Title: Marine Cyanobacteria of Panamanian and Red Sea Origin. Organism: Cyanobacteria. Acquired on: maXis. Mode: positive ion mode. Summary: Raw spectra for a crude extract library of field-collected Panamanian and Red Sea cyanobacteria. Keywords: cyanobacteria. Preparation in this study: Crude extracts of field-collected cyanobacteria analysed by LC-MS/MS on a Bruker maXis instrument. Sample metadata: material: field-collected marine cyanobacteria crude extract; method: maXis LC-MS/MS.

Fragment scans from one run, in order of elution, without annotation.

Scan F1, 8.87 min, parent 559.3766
559.3810 : 100; 557.4425 : 8; 557.3476 : 8; 556.8689 : 6; 449.3712 : 7; 400.7269 : 7
301.6698 : 7; 287.1211 : 6; 196.1075 : 6; 165.1664 : 7; 154.0831 : 8; 145.0993 : 6
139.1323 : 7; 105.0750 : 6

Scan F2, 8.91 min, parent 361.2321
361.2361 : 100; 359.2168 : 4; 343.2268 : 5; 304.2363 : 6; 234.1184 : 9; 233.1148 : 33
221.1188 : 8; 221.0748 : 5; 215.1835 : 5; 193.1155 : 4; 193.0822 : 15; 192.1128 : 28
131.0862 : 5; 107.0822 : 5

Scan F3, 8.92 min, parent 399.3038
399.3082 : 100; 397.3356 : 4; 397.2667 : 3; 397.2268 : 3; 390.2538 : 3; 379.2945 : 4
363.2974 : 3; 352.2832 : 11; 335.2933 : 5; 193.0420 : 3; 171.0897 : 3; 149.0576 : 3
109.0609 : 4; 91.9586 : 3

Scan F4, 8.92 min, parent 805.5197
805.5268 : 100; 803.3999 : 9; 653.4734 : 9; 483.3482 : 9; 478.2780 : 11; 478.2127 : 10
468.2774 : 9; 410.2664 : 12; 350.2059 : 10; 256.1665 : 8; 184.0707 : 17; 183.1120 : 8
183.0044 : 9; 105.0707 : 8

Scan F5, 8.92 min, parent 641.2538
641.2590 : 100; 638.2824 : 11; 541.2366 : 11; 540.2330 : 24; 507.2356 : 10; 496.2386 : 13
495.2358 : 11; 453.1902 : 15; 344.2277 : 17; 343.2253 : 82; 342.1838 : 11; 341.1781 : 56
319.2241 : 38; 159.1190 : 16

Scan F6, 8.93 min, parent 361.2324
361.2361 : 87; 343.2141 : 8; 275.1968 : 8; 234.1204 : 14; 233.1146 : 100; 221.1147 : 19
193.0803 : 16; 192.1105 : 14; 191.0027 : 10; 179.1063 : 8; 149.1264 : 9; 144.1000 : 8
131.0832 : 9; 119.0846 : 8

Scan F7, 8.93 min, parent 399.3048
399.3074 : 100; 397.3123 : 3; 379.2974 : 3; 375.0431 : 3; 352.2843 : 8; 341.1726 : 3
337.2851 : 3; 311.1556 : 3; 310.2749 : 5; 264.1378 : 3; 214.0668 : 3; 199.0737 : 4
122.0502 : 3; 95.0904 : 3

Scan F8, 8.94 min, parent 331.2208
331.2241 : 100; 329.2484 : 18; 283.2076 : 9; 265.1937 : 12; 187.1440 : 9; 173.1328 : 8
161.1333 : 9; 147.1197 : 9; 135.1127 : 8; 131.0839 : 10; 130.0701 : 8; 121.1028 : 9
117.0718 : 8; 91.0512 : 10

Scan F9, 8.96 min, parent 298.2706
298.2722 : 28; 296.2385 : 100; 252.2020 : 15; 251.2004 : 33; 251.1163 : 24; 233.1926 : 13
202.1687 : 9; 201.1651 : 14; 181.1593 : 9; 170.0970 : 17; 163.1508 : 9; 157.0887 : 12
135.0781 : 10; 105.0687 : 10

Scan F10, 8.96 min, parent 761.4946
761.5042 : 100; 641.2784 : 6; 536.3867 : 7; 427.2021 : 6; 424.2207 : 6; 419.2441 : 6
401.2704 : 6; 399.2474 : 9; 344.2311 : 10; 343.2398 : 9; 331.2195 : 8; 313.2706 : 8
299.2017 : 9; 285.1860 : 6

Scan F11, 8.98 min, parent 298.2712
298.2741 : 28; 296.2363 : 100; 251.1997 : 19; 201.1613 : 18; 170.0962 : 22; 158.0916 : 9
157.0874 : 31; 156.0787 : 14; 151.1457 : 9; 149.1328 : 11; 125.0988 : 10; 121.0622 : 13
109.1010 : 10; 107.0838 : 10

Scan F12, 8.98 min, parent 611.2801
611.2822 : 100; 609.2687 : 33; 608.4260 : 11; 569.2968 : 12; 568.2992 : 35; 567.2949 : 68
549.2877 : 23; 539.2624 : 20; 504.2529 : 20; 503.2393 : 35; 477.2642 : 14; 451.2130 : 12
333.1487 : 15; 184.0681 : 12
